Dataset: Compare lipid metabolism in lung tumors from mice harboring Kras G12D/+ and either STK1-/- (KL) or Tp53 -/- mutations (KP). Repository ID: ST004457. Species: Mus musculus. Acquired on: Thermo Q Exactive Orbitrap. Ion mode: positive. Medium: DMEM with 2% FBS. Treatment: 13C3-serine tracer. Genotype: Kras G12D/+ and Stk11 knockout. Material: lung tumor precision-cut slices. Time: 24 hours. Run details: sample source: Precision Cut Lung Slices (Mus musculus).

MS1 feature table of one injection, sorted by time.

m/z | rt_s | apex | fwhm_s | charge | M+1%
878.700 | 864 | 2.2e6 | 9 | 1 | 56
601.518 | 864 | 1.7e6 | 6 | 1 | 40
774.719 | 864 | 1.6e6 | 20 | - | -
771.648 | 864 | 8.8e5 | 14 | 1 | 43
1532.390 | 864 | 7.4e5 | 14 | 1 | 59
875.693 | 864 | 6.7e5 | 14 | - | -
1529.380 | 864 | 6.0e5 | 12 | - | -
866.663 | 866 | 7.6e5 | 23 | - | -
675.532 | 867 | 1.3e6 | 6 | 1 | 46
660.593 | 867 | 7.8e5 | 9 | 1 | 51
696.627 | 868 | 1.4e6 | 6 | 1 | 45
854.700 | 868 | 7.2e5 | 13 | - | -
656.634 | 868 | 5.6e6 | 6 | 1 | 56
940.677 | 868 | 9.3e5 | 10 | 1 | 65
938.818 | 868 | 8.5e5 | 40 | - | -
647.615 | 868 | 7.4e5 | 7 | - | -
637.556 | 869 | 6.0e5 | 7 | - | -
828.707 | 869 | 5.7e5 | 19 | - | -
646.612 | 869 | 1.0e6 | 12 | - | -
841.704 | 870 | 1.8e6 | 6 | - | -
645.543 | 870 | 4.5e6 | 7 | 1 | 42
839.698 | 870 | 4.3e6 | 9 | - | -
623.561 | 870 | 1.8e6 | 7 | 1 | 55
846.293 | 870 | 1.6e6 | 6 | 1 | 70
695.559 | 870 | 1.5e6 | 13 | 1 | 48
991.758 | 871 | 3.3e6 | 12 | - | -
673.577 | 871 | 2.0e6 | 7 | 1 | 48
982.853 | 871 | 6.3e5 | 24 | - | -
996.774 | 871 | 5.8e5 | 12 | - | -
874.630 | 872 | 8.9e5 | 6 | - | -
950.757 | 872 | 6.5e5 | 22 | 1 | 45
904.760 | 872 | 5.8e5 | 4 | - | -
668.655 | 872 | 6.0e6 | 6 | 1 | 48
564.543 | 873 | 5.1e6 | 6 | 1 | 20
907.794 | 873 | 3.9e6 | 25 | - | -
990.755 | 873 | 4.5e6 | 12 | - | -
988.927 | 873 | 7.6e5 | 43 | - | -
523.509 | 873 | 6.8e5 | 7 | - | -
603.533 | 874 | 3.9e6 | 8 | 1 | 42
613.555 | 874 | 2.0e6 | 6 | 1 | 48
998.720 | 874 | 8.7e5 | 12 | - | -
720.665 | 874 | 5.4e6 | 21 | 1 | 53
653.548 | 874 | 5.3e6 | 7 | 1 | 41
944.710 | 874 | 2.4e6 | 9 | 1 | 67
672.626 | 874 | 2.3e6 | 4 | 1 | 61
918.745 | 874 | 1.9e6 | 33 | - | -
931.773 | 874 | 1.8e6 | 35 | 1 | 64
600.584 | 874 | 1.4e6 | 5 | - | -
634.640 | 874 | 1.3e6 | 9 | - | -
733.538 | 874 | 7.8e5 | 6 | 1 | 52
790.634 | 874 | 6.8e5 | 6 | - | -
828.648 | 875 | 4.1e6 | 7 | 1 | 62
716.619 | 875 | 3.1e6 | 8 | 1 | 59
599.503 | 875 | 2.4e6 | 26 | - | -
921.756 | 875 | 1.7e6 | 24 | 1 | 29
992.761 | 875 | 1.6e6 | 10 | - | -
935.786 | 875 | 1.3e6 | 27 | - | -
851.696 | 875 | 1.0e6 | 8 | 1 | 40
714.603 | 875 | 8.0e5 | 6 | 1 | 58
924.705 | 875 | 7.8e5 | 17 | 1 | 78
911.747 | 875 | 6.8e5 | 22 | - | -
766.635 | 875 | 6.0e5 | 7 | - | -
794.651 | 875 | 5.7e5 | 6 | - | -
906.791 | 875 | 6.2e6 | 24 | - | -
980.846 | 875 | 2.1e6 | 51 | 1 | 68
850.689 | 875 | 7.8e5 | 21 | - | -
729.586 | 877 | 6.3e6 | 6 | 1 | 27
920.752 | 877 | 4.6e6 | 29 | - | -
861.730 | 877 | 1.9e6 | 19 | 1 | 65
897.731 | 877 | 1.6e6 | 19 | 1 | 50
651.532 | 877 | 1.3e6 | 6 | - | -
936.788 | 877 | 6.8e5 | 19 | - | -
846.737 | 877 | 5.8e6 | 25 | - | -
629.550 | 877 | 5.1e6 | 6 | 1 | 47
656.570 | 877 | 2.7e6 | 14 | - | -
831.723 | 877 | 2.1e6 | 13 | - | -
934.783 | 877 | 1.9e6 | 33 | - | -
900.743 | 877 | 1.3e6 | 19 | 1 | 59
677.548 | 878 | 3.1e6 | 7 | 1 | 42
600.507 | 878 | 1.2e6 | 19 | - | -
916.677 | 878 | 1.1e6 | 10 | 1 | 84
658.611 | 878 | 7.8e5 | 6 | - | -
855.669 | 878 | 7.4e5 | 6 | - | -
637.555 | 878 | 6.9e5 | 7 | 1 | 48
939.859 | 878 | 6.7e5 | 34 | 1 | 69
840.756 | 878 | 6.4e5 | 12 | - | -
826.635 | 879 | 1.4e6 | 13 | 1 | 57
857.735 | 879 | 7.7e5 | 27 | - | -
666.603 | 879 | 2.7e6 | 14 | 1 | 43
1500.410 | 879 | 9.5e5 | 16 | - | -
933.779 | 879 | 7.3e5 | 30 | - | -
722.672 | 880 | 9.5e5 | 23 | - | -
835.740 | 880 | 8.7e5 | 10 | - | -
859.786 | 881 | 1.1e6 | 17 | - | -
847.679 | 881 | 6.7e5 | 24 | - | -
740.619 | 881 | 5.8e5 | 7 | - | -
883.763 | 881 | 1.3e6 | 26 | - | -
662.645 | 882 | 2.0e6 | 6 | 1 | 50
644.634 | 882 | 1.5e6 | 6 | - | -
833.734 | 882 | 1.5e6 | 16 | 1 | 66
1501.409 | 882 | 8.7e5 | 13 | 1 | 73
1004.846 | 882 | 1.4e6 | 22 | - | -
1498.410 | 882 | 6.5e5 | 14 | 1 | 142
938.855 | 882 | 6.4e5 | 28 | - | -
836.744 | 882 | 6.2e5 | 10 | - | -
920.711 | 883 | 5.0e6 | 10 | 1 | 49
1000.833 | 883 | 3.2e6 | 30 | - | -
892.677 | 883 | 7.2e5 | 23 | 1 | 77
841.761 | 883 | 6.7e5 | 10 | 1 | 76
838.750 | 883 | 6.0e5 | 15 | - | -
909.770 | 883 | 4.3e6 | 24 | - | -
882.760 | 883 | 3.5e6 | 30 | - | -
914.817 | 883 | 2.0e6 | 51 | 1 | 70
580.528 | 883 | 1.3e6 | 21 | - | -
918.828 | 883 | 1.2e6 | 32 | - | -
959.786 | 883 | 8.9e5 | 28 | - | -
949.708 | 883 | 7.5e5 | 10 | - | -
832.728 | 883 | 6.7e5 | 16 | - | -
939.821 | 883 | 5.8e5 | 36 | - | -
837.747 | 883 | 5.8e5 | 12 | - | -
829.751 | 884 | 1.8e6 | 10 | - | -
897.713 | 884 | 1.3e6 | 12 | 1 | 41
622.577 | 884 | 9.0e5 | 7 | - | -
839.753 | 884 | 6.4e5 | 13 | - | -
824.673 | 884 | 1.9e6 | 10 | 1 | 57
831.757 | 884 | 1.2e6 | 10 | - | -
706.588 | 884 | 7.8e5 | 6 | - | -
833.763 | 884 | 6.4e5 | 8 | - | -
1001.836 | 885 | 2.4e6 | 28 | - | -
872.702 | 885 | 1.8e6 | 9 | - | -
704.582 | 886 | 5.7e6 | 6 | 1 | 48
910.773 | 886 | 1.4e6 | 25 | - | -
830.753 | 886 | 1.2e6 | 10 | - | -
945.694 | 886 | 7.1e5 | 9 | - | -
775.722 | 886 | 7.1e5 | 9 | - | -
824.735 | 886 | 2.1e6 | 13 | - | -
821.663 | 886 | 1.7e6 | 13 | 1 | 70
890.724 | 886 | 1.4e6 | 12 | - | -
754.598 | 886 | 1.0e6 | 7 | 1 | 65
1076.918 | 886 | 8.0e5 | 27 | - | -
948.705 | 886 | 7.3e5 | 9 | - | -
930.777 | 886 | 6.0e5 | 14 | - | -
825.738 | 887 | 2.8e6 | 11 | 1 | 75
769.702 | 888 | 5.8e6 | 13 | - | -
924.742 | 888 | 1.7e6 | 20 | - | -
649.596 | 888 | 2.5e6 | 6 | 1 | 24
891.727 | 888 | 9.3e5 | 10 | - | -
906.820 | 889 | 6.1e6 | 23 | 1 | 32
742.634 | 889 | 1.0e6 | 8 | 1 | 59
945.833 | 889 | 8.9e5 | 21 | - | -
777.729 | 889 | 7.0e5 | 12 | - | -
933.823 | 889 | 6.8e5 | 4 | - | -
677.664 | 890 | 1.8e6 | 6 | - | -
925.745 | 890 | 9.6e5 | 23 | - | -
828.685 | 890 | 6.3e5 | 14 | - | -
678.667 | 890 | 2.6e6 | 6 | 1 | 44
1003.846 | 890 | 2.3e6 | 30 | - | -
676.660 | 890 | 2.1e6 | 6 | - | -
907.764 | 890 | 2.0e6 | 22 | - | -
917.827 | 890 | 1.3e6 | 53 | - | -
850.714 | 891 | 1.1e6 | 6 | - | -
958.783 | 891 | 1.4e6 | 30 | - | -
900.706 | 891 | 1.3e6 | 15 | 1 | 64
685.538 | 891 | 1.2e6 | 6 | 1 | 46
980.278 | 892 | 6.4e6 | 6 | 1 | 82
911.839 | 892 | 1.6e6 | 21 | - | -
663.648 | 892 | 1.1e6 | 6 | - | -
934.824 | 892 | 7.9e5 | 22 | - | -
916.854 | 892 | 6.0e5 | 18 | 1 | 71
624.593 | 892 | 1.8e6 | 9 | 1 | 42
607.566 | 892 | 1.0e6 | 18 | 1 | 50
565.567 | 892 | 5.8e5 | 24 | - | -
909.830 | 893 | 1.8e6 | 18 | - | -
840.729 | 893 | 8.0e5 | 10 | 1 | 67
645.637 | 893 | 7.8e5 | 7 | - | -
955.772 | 893 | 1.7e6 | 32 | 1 | 73
871.679 | 893 | 1.4e6 | 14 | 1 | 65
926.745 | 893 | 1.0e6 | 17 | 1 | 59
832.702 | 893 | 7.8e5 | 10 | 1 | 56
910.836 | 894 | 1.9e6 | 19 | - | -
912.841 | 894 | 1.8e6 | 18 | 1 | 84
874.689 | 894 | 1.7e6 | 15 | - | -
875.754 | 894 | 1.1e6 | 20 | - | -
898.759 | 894 | 8.9e5 | 18 | - | -
589.556 | 894 | 7.7e5 | 16 | - | -
915.850 | 894 | 9.6e5 | 16 | - | -
878.766 | 894 | 7.8e5 | 16 | - | -
908.827 | 895 | 1.7e6 | 19 | - | -
1075.914 | 895 | 1.1e6 | 19 | - | -
942.824 | 895 | 9.0e5 | 22 | - | -
693.622 | 895 | 9.2e5 | 9 | - | -
730.598 | 896 | 3.6e6 | 7 | 1 | 46
906.760 | 897 | 5.1e6 | 23 | - | -
692.619 | 897 | 1.8e6 | 10 | - | -
914.848 | 897 | 1.1e6 | 20 | - | -
573.488 | 897 | 8.3e5 | 8 | 1 | 50
874.751 | 897 | 8.2e5 | 21 | - | -
780.751 | 897 | 6.9e5 | 30 | - | -
1445.945 | 897 | 6.1e5 | 7 | 1 | 88
657.582 | 897 | 3.4e6 | 7 | 1 | 38
